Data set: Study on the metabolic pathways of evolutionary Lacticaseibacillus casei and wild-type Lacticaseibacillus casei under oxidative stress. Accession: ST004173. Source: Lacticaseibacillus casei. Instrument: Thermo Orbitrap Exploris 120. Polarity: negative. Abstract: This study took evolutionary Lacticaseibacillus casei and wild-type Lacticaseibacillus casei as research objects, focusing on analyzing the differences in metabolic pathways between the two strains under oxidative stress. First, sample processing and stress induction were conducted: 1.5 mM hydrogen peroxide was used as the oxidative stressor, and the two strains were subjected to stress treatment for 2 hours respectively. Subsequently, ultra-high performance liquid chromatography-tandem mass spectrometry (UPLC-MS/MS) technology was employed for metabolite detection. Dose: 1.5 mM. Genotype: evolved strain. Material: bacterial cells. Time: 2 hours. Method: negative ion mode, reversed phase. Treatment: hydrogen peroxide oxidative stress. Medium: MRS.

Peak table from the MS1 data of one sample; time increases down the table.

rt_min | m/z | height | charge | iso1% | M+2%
5.80 | 725.3970 | 1.2e6 | 1 | 40 | 11
5.80 | 190.9285 | 7.4e5 | - | - | -
5.80 | 116.9212 | 6.7e5 | - | - | -
5.81 | 901.2006 | 1.8e6 | 1 | 32 | 7
5.81 | 891.1717 | 5.8e5 | 1 | 30 | 37
5.81 | 243.1966 | 2.1e6 | 1 | 15 | -
5.81 | 789.1704 | 5.0e5 | - | - | -
5.82 | 889.0960 | 7.0e5 | - | - | -
5.82 | 357.2646 | 5.8e5 | 1 | 25 | -
5.82 | 247.1704 | 4.3e5 | - | - | -
5.82 | 98.9392 | 2.4e6 | - | - | -
5.82 | 747.5187 | 1.2e6 | - | - | -
5.83 | 965.2128 | 1.5e6 | 1 | 34 | 9
5.83 | 953.1082 | 8.1e5 | - | - | -
5.83 | 955.1839 | 4.9e5 | - | - | -
5.85 | 146.9386 | 5.4e5 | - | - | -
5.86 | 297.2436 | 7.8e5 | 1 | 21 | -
5.86 | 748.5224 | 5.8e5 | - | - | -
5.86 | 457.2116 | 4.6e5 | 1 | 29 | -
5.87 | 690.5086 | 9.2e5 | - | - | -
5.89 | 98.9392 | 2.4e6 | - | - | -
5.89 | 294.1827 | 7.5e5 | - | - | -
5.90 | 75.0088 | 1.5e6 | - | - | -
5.93 | 326.1878 | 1.3e6 | - | - | -
5.94 | 313.2387 | 9.2e5 | 1 | 21 | -
5.95 | 269.2124 | 1.3e6 | 1 | 17 | -
5.95 | 745.5031 | 4.5e5 | - | - | -
5.96 | 314.1400 | 7.8e5 | 1 | 23 | -
5.97 | 295.2280 | 4.8e5 | 1 | 16 | -
5.99 | 554.3186 | 7.7e5 | - | - | -
6.01 | 716.5248 | 8.6e5 | - | - | -
6.01 | 707.4869 | 6.7e5 | - | - | -
6.01 | 473.2829 | 2.6e6 | 1 | 28 | 5
6.01 | 553.3150 | 2.3e6 | - | - | -
6.01 | 118.9270 | 1.2e6 | - | - | -
6.01 | 409.3113 | 7.2e5 | 1 | 27 | -
6.01 | 742.5399 | 6.8e5 | - | - | -
6.01 | 128.0102 | 6.0e5 | - | - | -
6.01 | 160.8421 | 5.4e5 | - | - | -
6.01 | 525.2837 | 4.3e5 | 1 | 31 | -
6.01 | 100.9299 | 4.1e5 | - | - | -
6.02 | 102.9319 | 2.0e6 | - | - | -
6.02 | 99.9258 | 8.5e5 | - | - | -
6.02 | 603.4895 | 5.8e5 | - | - | -
6.02 | 129.9364 | 4.2e5 | - | - | -
6.02 | 128.9286 | 7.6e5 | - | - | -
6.02 | 119.9076 | 5.6e5 | - | - | -
6.02 | 100.9293 | 5.2e5 | - | - | -
6.02 | 173.9263 | 4.2e5 | - | - | -
6.03 | 509.2888 | 9.0e5 | - | - | -
6.03 | 163.8975 | 5.8e5 | - | - | -
6.04 | 98.9392 | 3.1e6 | - | - | -
6.06 | 436.0666 | 9.2e5 | 1 | 25 | 51
6.06 | 472.0435 | 7.0e5 | 1 | 21 | 98
6.06 | 411.1269 | 5.2e5 | 1 | 30 | -
6.06 | 118.9269 | 9.2e5 | - | - | -
6.06 | 537.3283 | 6.3e5 | 1 | 32 | -
6.07 | 116.9314 | 6.3e5 | - | - | -
6.08 | 100.9360 | 8.8e5 | 1 | 12 | -
6.09 | 347.1714 | 1.8e6 | 1 | 22 | 7
6.09 | 337.1429 | 6.9e5 | 1 | 22 | 43
6.09 | 118.9269 | 9.6e5 | - | - | -
6.10 | 98.9392 | 2.9e6 | - | - | -
6.11 | 297.1861 | 5.8e5 | 1 | 20 | -
6.12 | 118.9269 | 1.0e6 | - | - | -
6.14 | 356.1867 | 6.0e5 | 1 | 17 | -
6.14 | 333.2202 | 6.5e5 | - | - | -
6.15 | 249.1497 | 1.5e6 | 1 | 18 | -
6.15 | 193.8157 | 1.4e6 | - | - | -
6.15 | 128.0102 | 5.7e5 | - | - | -
6.15 | 118.9269 | 9.9e5 | - | - | -
6.15 | 335.2361 | 9.3e5 | 1 | 20 | 39
6.15 | 435.2342 | 5.5e5 | 1 | 29 | -
6.15 | 162.8391 | 5.1e5 | - | - | -
6.15 | 380.2807 | 4.9e5 | 1 | 25 | -
6.15 | 460.1011 | 4.7e5 | 1 | 20 | 91
6.16 | 399.1845 | 1.5e6 | 1 | 32 | 8
6.16 | 367.2466 | 1.2e6 | 1 | 28 | -
6.16 | 75.0088 | 1.2e6 | - | - | -
6.18 | 128.0102 | 5.9e5 | - | - | -
6.18 | 174.8872 | 5.7e5 | - | - | -
6.18 | 118.9269 | 1.0e6 | - | - | -
6.18 | 371.2228 | 6.6e5 | 1 | 26 | -
6.19 | 100.9291 | 4.2e5 | - | - | -
6.20 | 563.3442 | 1.1e6 | 1 | 40 | -
6.20 | 116.9222 | 5.8e5 | - | - | -
6.21 | 118.9269 | 1.1e6 | - | - | -
6.22 | 337.1872 | 9.2e5 | 1 | 22 | -
6.22 | 116.9213 | 7.2e5 | 1 | 11 | -
6.23 | 100.9295 | 4.5e5 | - | - | -
6.27 | 98.9392 | 3.3e6 | - | - | -
6.28 | 102.9320 | 1.8e6 | - | - | -
6.28 | 379.2342 | 5.2e5 | 1 | 20 | -
6.30 | 98.9392 | 3.3e6 | - | - | -
6.30 | 102.9320 | 1.9e6 | - | - | -
6.32 | 100.9296 | 5.0e5 | - | - | -
6.32 | 295.2280 | 5.3e5 | 1 | 22 | -
6.34 | 271.2281 | 9.8e5 | 1 | 23 | -
6.35 | 145.9237 | 3.6e6 | - | - | -
6.35 | 397.1689 | 7.5e5 | 1 | 30 | -
6.35 | 102.9378 | 4.9e5 | - | - | -
6.36 | 118.9270 | 1.2e6 | - | - | -
6.36 | 328.1557 | 7.0e5 | 1 | 16 | -
6.38 | 102.9320 | 2.1e6 | - | - | -
6.38 | 102.9379 | 4.8e5 | - | - | -
6.38 | 370.2025 | 6.8e5 | 1 | 26 | -
6.39 | 118.9269 | 1.2e6 | - | - | -
6.40 | 100.9296 | 4.9e5 | - | - | -
6.41 | 132.9235 | 1.8e6 | - | - | -
6.42 | 102.9320 | 2.1e6 | - | - | -
6.42 | 102.9379 | 4.8e5 | - | - | -
6.45 | 118.9270 | 1.2e6 | - | - | -
6.45 | 102.9378 | 4.4e5 | - | - | -
6.46 | 297.2437 | 1.1e6 | 1 | 22 | -
6.47 | 431.2594 | 4.3e5 | 1 | 40 | -
6.48 | 118.9269 | 1.2e6 | - | - | -
6.49 | 102.9379 | 5.1e5 | - | - | -
6.50 | 100.9378 | 6.7e5 | - | - | -
6.50 | 377.1427 | 6.7e5 | 1 | 21 | -
6.50 | 100.9296 | 6.1e5 | - | - | -
6.50 | 89.0244 | 3.5e6 | - | - | -
6.50 | 589.4507 | 5.7e5 | - | - | -
6.51 | 341.1740 | 1.4e6 | 1 | 17 | 35
6.51 | 305.1976 | 1.3e6 | 1 | 18 | 9
6.51 | 353.1741 | 3.0e6 | 1 | 21 | 37
6.51 | 317.1976 | 1.7e6 | 1 | 18 | 7
6.52 | 417.1228 | 4.4e5 | 1 | 45 | -
6.52 | 118.9269 | 1.0e6 | - | - | -
6.54 | 118.9269 | 1.1e6 | - | - | -
6.54 | 116.9213 | 1.4e6 | - | - | -
6.55 | 128.0102 | 7.4e5 | - | - | -
6.55 | 102.9320 | 2.3e6 | 1 | 5 | -
6.57 | 271.2280 | 5.6e5 | 1 | 17 | -
6.58 | 118.9269 | 1.1e6 | - | - | -
6.58 | 89.0244 | 3.2e6 | - | - | -
6.58 | 564.3448 | 9.3e5 | 1 | 52 | 11
6.58 | 409.2262 | 6.8e5 | 1 | 33 | -
6.58 | 455.2320 | 6.3e5 | 1 | 41 | 16
6.59 | 102.9321 | 2.1e6 | - | - | -
6.59 | 100.9294 | 5.0e5 | - | - | -
6.62 | 100.9367 | 1.2e6 | - | - | -
6.62 | 102.9320 | 2.2e6 | - | - | -
6.62 | 100.9293 | 5.5e5 | - | - | -
6.63 | 89.0246 | 3.0e6 | - | - | -
6.64 | 89.0244 | 3.2e6 | - | - | -
6.65 | 116.9334 | 6.8e5 | - | - | -
6.66 | 75.0088 | 8.6e5 | - | - | -
6.66 | 128.0102 | 7.0e5 | - | - | -
6.66 | 378.3014 | 1.5e6 | 1 | 26 | -
6.67 | 100.9293 | 5.5e5 | - | - | -
6.67 | 491.3414 | 6.0e5 | - | - | -
6.68 | 118.9269 | 1.0e6 | - | - | -
6.69 | 102.9320 | 2.2e6 | - | - | -
6.70 | 118.9269 | 1.0e6 | - | - | -
6.70 | 75.0087 | 8.6e5 | - | - | -
6.71 | 297.2437 | 5.3e5 | 1 | 16 | -
6.72 | 100.9300 | 5.7e5 | - | - | -
6.74 | 100.9381 | 8.3e5 | - | - | -
6.74 | 75.0088 | 8.1e5 | - | - | -
6.75 | 451.2739 | 1.1e6 | 1 | 33 | 9
6.75 | 117.9192 | 4.9e5 | - | - | -
6.75 | 118.9270 | 1.0e6 | - | - | -
6.76 | 116.9212 | 1.6e6 | - | - | -
6.76 | 497.2789 | 6.8e5 | 1 | 40 | -
6.76 | 100.9293 | 5.1e5 | - | - | -
6.78 | 89.0244 | 3.2e6 | - | - | -
6.79 | 426.3015 | 1.6e6 | 1 | 32 | 6
6.80 | 118.9270 | 1.1e6 | - | - | -
6.81 | 102.9320 | 2.4e6 | - | - | -
6.81 | 100.9298 | 5.9e5 | - | - | -
6.83 | 246.9812 | 1.0e6 | - | - | -
6.85 | 392.3171 | 3.4e6 | 1 | 27 | 4
6.85 | 453.2711 | 7.0e5 | 1 | 32 | -
6.85 | 100.9293 | 5.3e5 | - | - | -
6.85 | 407.2656 | 3.0e6 | 1 | 30 | 7
6.85 | 443.2424 | 9.5e5 | 1 | 33 | 36
6.85 | 389.2550 | 5.9e5 | 1 | 29 | -
6.85 | 128.0102 | 7.1e5 | - | - | -
6.90 | 102.9321 | 2.3e6 | - | - | -
6.90 | 116.9212 | 1.7e6 | - | - | -
6.93 | 102.9320 | 3.2e6 | - | - | -
6.93 | 153.8686 | 1.7e6 | - | - | -
6.93 | 310.8419 | 5.8e5 | - | - | -
6.94 | 169.8340 | 4.7e5 | - | - | -
6.94 | 142.9291 | 3.2e6 | - | - | -
6.94 | 398.1322 | 1.7e6 | 1 | 32 | 36
6.94 | 113.9263 | 1.3e6 | - | - | -
6.94 | 313.8365 | 1.2e6 | - | - | -
6.94 | 102.9379 | 8.9e5 | - | - | -
6.94 | 423.3269 | 8.1e5 | 1 | 36 | -
6.94 | 207.8368 | 4.3e5 | - | - | -
6.94 | 205.8398 | 4.2e5 | - | - | -
6.94 | 215.0330 | 4.1e5 | - | - | -
6.94 | 440.0746 | 1.7e6 | 1 | 22 | 90
6.94 | 118.9269 | 1.5e6 | - | - | -
6.94 | 444.0685 | 6.1e5 | 1 | 26 | -
6.94 | 786.5549 | 5.2e5 | - | - | -
6.94 | 118.9328 | 5.0e5 | - | - | -
6.94 | 642.3964 | 4.7e5 | 1 | 56 | -
6.95 | 128.9286 | 1.2e6 | - | - | -
6.95 | 712.6465 | 7.7e5 | 1 | 52 | 14
6.95 | 130.9291 | 4.3e5 | - | - | -
6.95 | 726.6259 | 3.2e6 | 1 | 50 | -
6.95 | 728.6410 | 2.7e6 | 1 | 44 | -
6.95 | 99.9258 | 1.7e6 | - | - | -
6.95 | 704.5956 | 1.2e6 | 1 | 46 | 35
6.95 | 248.9606 | 1.2e6 | - | - | -
6.95 | 316.9480 | 1.0e6 | - | - | -
6.95 | 800.5707 | 8.8e5 | 1 | 61 | -
6.95 | 165.0194 | 6.9e5 | - | - | -
6.95 | 84.9387 | 6.2e5 | - | - | -
6.95 | 813.6123 | 5.8e5 | - | - | -
6.95 | 180.9732 | 5.0e5 | - | - | -
6.96 | 135.8948 | 2.6e6 | - | - | -
6.96 | 716.5968 | 1.9e6 | 1 | 53 | -
6.96 | 714.6253 | 1.7e6 | 1 | 55 | -
6.96 | 718.6123 | 1.5e6 | 1 | 46 | 45
6.96 | 113.9263 | 1.4e6 | - | - | -
6.96 | 743.6052 | 1.3e6 | 1 | 45 | -
6.96 | 740.6411 | 8.7e5 | 1 | 39 | -
6.96 | 684.6153 | 7.9e5 | 1 | 41 | -
6.96 | 133.9237 | 7.0e5 | - | - | -
6.96 | 754.6572 | 5.9e5 | - | - | -
6.96 | 377.1638 | 5.9e5 | 1 | 30 | -
6.96 | 702.6175 | 5.0e5 | - | - | -
6.96 | 674.5872 | 4.8e5 | - | - | -
6.96 | 771.5183 | 4.2e5 | - | - | -
6.96 | 429.1949 | 1.5e6 | 1 | 36 | 7
6.96 | 132.9002 | 1.2e6 | - | - | -
6.96 | 137.8919 | 8.7e5 | - | - | -
6.97 | 798.5561 | 8.0e5 | 1 | 61 | -
6.98 | 128.0102 | 9.8e5 | - | - | -
6.99 | 132.8679 | 1.3e6 | - | - | -
6.99 | 742.6548 | 4.6e5 | - | - | -
6.99 | 533.0786 | 4.1e5 | - | - | -
7.00 | 94.8091 | 8.1e5 | - | - | -
7.00 | 396.2246 | 7.4e5 | - | - | -
7.00 | 416.1508 | 7.0e5 | - | - | -
7.00 | 458.0933 | 5.6e5 | - | - | -
7.00 | 667.4639 | 4.7e5 | - | - | -
7.01 | 373.1977 | 2.4e6 | 1 | 30 | -
7.01 | 720.3759 | 7.5e5 | - | - | -
7.01 | 275.1508 | 4.4e5 | - | - | -
7.01 | 423.2602 | 2.3e6 | 1 | 29 | -
7.01 | 418.2449 | 9.3e5 | - | - | -
7.01 | 421.2448 | 7.0e5 | - | - | -
7.01 | 710.6302 | 4.1e5 | - | - | -
7.01 | 83.9309 | 4.1e5 | - | - | -
7.01 | 89.0244 | 2.8e6 | - | - | -
7.01 | 409.2446 | 7.7e5 | - | - | -
7.02 | 102.9569 | 1.3e6 | - | - | -
7.02 | 212.9109 | 4.9e5 | - | - | -
7.03 | 100.9278 | 5.4e5 | - | - | -
7.03 | 89.0244 | 2.6e6 | - | - | -
7.07 | 118.9270 | 1.2e6 | - | - | -
7.07 | 222.8409 | 6.2e5 | - | - | -
7.07 | 89.0244 | 2.3e6 | - | - | -
7.08 | 116.9215 | 1.7e6 | - | - | -
7.08 | 473.3063 | 1.3e6 | 1 | 33 | 6
7.08 | 102.9320 | 2.4e6 | 1 | 4 | -
7.10 | 102.9379 | 5.8e5 | - | - | -
7.11 | 89.0244 | 2.4e6 | - | - | -
7.12 | 717.5996 | 4.3e5 | - | - | -
7.13 | 116.9212 | 1.7e6 | - | - | -
7.14 | 284.8413 | 1.5e6 | 1 | 29 | -
7.14 | 118.9269 | 1.0e6 | - | - | -
7.15 | 102.9319 | 2.3e6 | 1 | 3 | -
7.15 | 100.9294 | 5.8e5 | - | - | -
7.16 | 380.3170 | 7.4e5 | 1 | 35 | -
7.16 | 183.9345 | 5.2e5 | - | - | -
7.16 | 100.9389 | 6.0e5 | - | - | -
7.17 | 102.9568 | 9.5e5 | - | - | -
7.18 | 384.9353 | 4.7e5 | - | - | -
7.18 | 342.8726 | 4.1e5 | - | - | -
7.19 | 102.9320 | 2.4e6 | - | - | -
7.19 | 116.9212 | 2.0e6 | - | - | -
7.21 | 113.9263 | 8.9e5 | - | - | -
7.21 | 100.9302 | 5.6e5 | - | - | -
7.22 | 118.9269 | 1.2e6 | - | - | -
7.22 | 306.8233 | 4.2e5 | - | - | -
7.23 | 116.9212 | 1.8e6 | - | - | -
7.23 | 184.9160 | 9.1e5 | - | - | -
7.23 | 128.0102 | 6.1e5 | - | - | -
7.25 | 102.9319 | 2.4e6 | - | - | -
7.26 | 339.1999 | 7.1e5 | - | - | -
7.27 | 893.5764 | 1.5e6 | - | - | -
7.27 | 721.5030 | 7.4e5 | - | - | -
7.28 | 773.5342 | 5.1e5 | - | - | -
7.28 | 257.8467 | 4.4e5 | - | - | -
7.29 | 257.8566 | 4.5e5 | 1 | 28 | -
7.29 | 256.8464 | 1.7e6 | - | - | -
7.29 | 303.2001 | 1.2e6 | - | - | -
7.29 | 100.9292 | 5.7e5 | - | - | -
7.29 | 891.5608 | 4.8e5 | 1 | 58 | -
7.30 | 894.5800 | 8.1e5 | 1 | 31 | -
7.30 | 118.9183 | 6.2e5 | - | - | -
7.30 | 867.5608 | 4.8e5 | - | - | -
7.30 | 691.4908 | 4.2e5 | - | - | -
7.30 | 396.8912 | 4.2e5 | - | - | -
7.30 | 195.8109 | 6.7e5 | - | - | -
7.30 | 153.8686 | 6.3e5 | - | - | -
7.30 | 199.8050 | 4.7e5 | - | - | -
7.30 | 197.8080 | 9.2e5 | - | - | -
7.31 | 266.1515 | 9.1e5 | - | - | -
7.31 | 328.9038 | 8.1e5 | - | - | -
7.31 | 155.8657 | 4.2e5 | - | - | -
7.32 | 89.0244 | 2.5e6 | - | - | -
7.32 | 286.8412 | 6.0e5 | - | - | -
7.32 | 377.2729 | 1.0e6 | 1 | 27 | -
7.32 | 234.8200 | 9.2e5 | - | - | -
7.33 | 100.9366 | 1.5e6 | - | - | -
7.33 | 260.9164 | 8.9e5 | - | - | -
7.33 | 476.8344 | 4.3e5 | - | - | -
7.34 | 104.9290 | 1.2e6 | - | - | -
7.34 | 410.8422 | 8.6e5 | - | - | -
7.35 | 136.8946 | 9.3e5 | - | - | -
7.35 | 332.8266 | 1.6e6 | 1 | 9 | -
7.35 | 408.8470 | 9.9e5 | - | - | -
7.35 | 638.7167 | 9.2e5 | 1 | 17 | 66
7.35 | 558.7731 | 6.3e5 | - | - | -
7.35 | 480.7572 | 5.4e5 | - | - | -
7.36 | 490.7857 | 2.9e6 | 1 | 14 | 48
7.36 | 488.7903 | 2.5e6 | 1 | 9 | -
7.36 | 344.8508 | 2.4e6 | 1 | 9 | 23
7.36 | 330.8309 | 1.9e6 | - | - | -
7.36 | 104.9290 | 1.8e6 | - | - | -
7.36 | 75.0087 | 9.8e5 | - | - | -
7.36 | 440.7849 | 6.7e5 | 1 | 16 | 79
7.36 | 150.9345 | 6.0e5 | - | - | -
7.36 | 556.7777 | 5.5e5 | - | - | -
7.36 | 636.7210 | 5.4e5 | - | - | -
7.36 | 514.7152 | 5.3e5 | 1 | 23 | -
7.36 | 494.7791 | 5.1e5 | - | - | -
7.36 | 298.8653 | 4.6e5 | - | - | -
7.36 | 478.7615 | 4.5e5 | - | - | -
7.36 | 482.7538 | 4.1e5 | - | - | -
7.36 | 148.9391 | 1.2e6 | - | - | -
7.36 | 516.7107 | 7.0e5 | 1 | 22 | 39
7.36 | 337.8623 | 6.5e5 | - | - | -
7.36 | 296.8698 | 5.5e5 | - | - | -
7.37 | 148.9189 | 3.0e6 | - | - | -
7.37 | 366.7844 | 1.7e6 | 1 | 16 | 72
7.37 | 116.9213 | 1.3e6 | - | - | -
7.37 | 220.8491 | 8.8e5 | - | - | -
7.37 | 130.9397 | 7.4e5 | - | - | -
7.37 | 334.8228 | 7.1e5 | - | - | -
7.37 | 90.9335 | 7.7e5 | - | - | -
7.37 | 189.9316 | 5.3e5 | - | - | -
7.38 | 174.8640 | 2.7e6 | - | - | -
7.38 | 176.8593 | 1.2e6 | - | - | -
7.38 | 189.8511 | 8.7e5 | 1 | 15 | 34
7.38 | 118.9327 | 8.1e5 | - | - | -
7.38 | 362.8753 | 6.2e5 | 1 | 28 | -
7.38 | 98.9392 | 2.8e6 | - | - | -
7.38 | 210.8212 | 5.0e5 | - | - | -
7.38 | 466.7098 | 4.4e5 | 1 | 30 | 69
7.38 | 923.5065 | 1.2e6 | 1 | 53 | -
7.38 | 208.8250 | 8.1e5 | - | - | -
7.38 | 731.3990 | 6.9e5 | 2 | 95 | -
7.38 | 717.3816 | 5.5e5 | 2 | 61 | -
7.38 | 187.9420 | 5.4e5 | - | - | -
7.38 | 320.7746 | 5.4e5 | - | - | -
7.38 | 710.3930 | 5.1e5 | 2 | 77 | -
7.39 | 711.4002 | 6.1e5 | 2 | 51 | -
7.39 | 709.3278 | 4.9e5 | 2 | 83 | -
7.39 | 118.9269 | 2.5e6 | - | - | -
7.39 | 700.3225 | 5.5e5 | 2 | 69 | -
7.39 | 274.7893 | 4.6e5 | - | - | -
7.40 | 231.9318 | 1.9e6 | - | - | -
7.40 | 322.8869 | 1.5e6 | - | - | -
7.40 | 297.1532 | 1.4e6 | 1 | 22 | -
7.40 | 324.8822 | 5.7e5 | - | - | -
7.41 | 348.8115 | 7.8e5 | - | - | -
7.41 | 219.8524 | 4.5e5 | - | - | -
7.41 | 304.9142 | 1.2e6 | - | - | -
7.41 | 200.8810 | 6.5e5 | - | - | -
7.42 | 146.9613 | 8.5e5 | - | - | -
7.42 | 318.8169 | 1.4e6 | 1 | 26 | -
7.42 | 247.8863 | 5.0e5 | - | - | -
7.43 | 164.9274 | 7.8e5 | - | - | -
7.43 | 96.9696 | 6.5e5 | - | - | -
7.43 | 205.8398 | 5.9e5 | - | - | -
7.43 | 170.8334 | 1.5e6 | - | - | -
7.43 | 118.9327 | 1.4e6 | - | - | -
7.43 | 116.9212 | 1.3e6 | - | - | -
7.43 | 172.8303 | 8.5e5 | - | - | -
7.43 | 300.8063 | 8.3e5 | 1 | 24 | -
7.43 | 168.8363 | 7.9e5 | - | - | -
7.43 | 191.9463 | 4.1e5 | - | - | -
7.44 | 91.0037 | 7.6e5 | - | - | -
7.44 | 207.8369 | 6.0e5 | - | - | -
7.44 | 132.9003 | 5.0e5 | - | - | -
7.44 | 136.8917 | 3.2e6 | - | - | -
7.44 | 155.8657 | 7.1e5 | - | - | -
7.44 | 236.8577 | 6.7e5 | - | - | -
7.44 | 390.7470 | 5.4e5 | - | - | -
7.45 | 153.8687 | 1.1e6 | - | - | -
7.45 | 98.9392 | 2.0e6 | - | - | -
7.45 | 253.7939 | 1.1e6 | - | - | -
7.45 | 135.8949 | 1.1e6 | - | - | -
